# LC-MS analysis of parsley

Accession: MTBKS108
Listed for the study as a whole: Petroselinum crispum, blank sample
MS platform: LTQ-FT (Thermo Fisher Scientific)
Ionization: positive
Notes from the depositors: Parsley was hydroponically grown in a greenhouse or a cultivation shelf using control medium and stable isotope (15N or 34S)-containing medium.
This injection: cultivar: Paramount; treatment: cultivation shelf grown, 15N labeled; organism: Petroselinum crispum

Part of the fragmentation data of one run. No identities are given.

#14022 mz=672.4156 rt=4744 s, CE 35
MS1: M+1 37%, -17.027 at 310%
353.2655:51 428.2362:50 501.4440:74 541.3344:72 573.1537:47 575.4670:41 611.8463:47 630.5789:43 654.4702:89 655.4682:100

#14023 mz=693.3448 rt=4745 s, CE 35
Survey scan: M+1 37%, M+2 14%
293.1057:58 437.2094:47 455.2324:72 531.4454:100 565.7914:62 610.0774:41 612.5717:82 617.5903:54 657.3087:45 675.6490:50

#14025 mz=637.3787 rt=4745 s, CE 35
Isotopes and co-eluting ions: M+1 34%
313.3436:100 314.3649:12 385.1780:4 397.2365:4 409.3297:4 439.2667:17 457.3068:66 458.3610:10 475.2672:11 619.3163:3

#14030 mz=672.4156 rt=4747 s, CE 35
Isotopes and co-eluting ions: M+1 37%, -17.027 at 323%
264.8319:15 271.2607:22 403.2578:20 543.4013:22 592.3863:15 593.6622:37 597.0280:28 632.5583:25 641.3500:18 655.1979:100

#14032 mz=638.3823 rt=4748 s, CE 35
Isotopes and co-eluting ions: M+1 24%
313.3114:100 314.3779:11 385.3394:3 397.2015:3 409.3113:3 439.2345:15 457.3410:68 458.4435:7 475.2582:14 619.3835:3

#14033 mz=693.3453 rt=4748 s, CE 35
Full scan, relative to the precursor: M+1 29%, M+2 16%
293.2011:43 321.0820:54 437.3658:31 455.3766:100 491.4968:27 531.1805:72 535.5155:48 621.6370:31 674.2676:46 675.4216:44

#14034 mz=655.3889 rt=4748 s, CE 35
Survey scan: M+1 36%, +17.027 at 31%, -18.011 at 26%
507.3849:24 541.3070:29 549.2896:30 564.5091:47 585.4667:44 612.8535:46 616.9429:57 638.6923:72 639.4739:100 640.9670:70

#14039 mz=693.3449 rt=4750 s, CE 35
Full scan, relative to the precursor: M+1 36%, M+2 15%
293.2491:55 321.1274:57 426.2772:48 455.1743:100 517.5319:59 531.3502:79 574.1937:66 633.4694:36 674.4305:47 675.4461:80

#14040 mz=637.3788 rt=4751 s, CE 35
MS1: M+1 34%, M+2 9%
201.0756:2 313.3116:100 314.2619:11 355.2359:2 409.3128:3 439.2192:15 457.3253:63 458.4133:8 475.2712:11 619.3152:3

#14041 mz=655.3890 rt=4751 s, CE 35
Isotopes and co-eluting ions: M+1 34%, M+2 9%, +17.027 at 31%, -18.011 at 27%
331.8780:17 389.2973:15 437.2377:18 547.6037:20 576.0771:15 576.9604:17 583.2431:24 613.6129:23 639.3508:100 640.3626:28

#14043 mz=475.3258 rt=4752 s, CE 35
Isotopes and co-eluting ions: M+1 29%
183.0730:2 239.1454:4 257.2578:2 313.3384:100 341.3181:2 355.2925:3 383.3331:2 385.3210:4 439.2889:4 457.4067:23

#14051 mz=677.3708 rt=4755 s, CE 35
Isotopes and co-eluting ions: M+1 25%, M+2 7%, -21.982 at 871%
347.1511:2 365.1904:6 421.3365:4 515.4351:100 516.3964:7
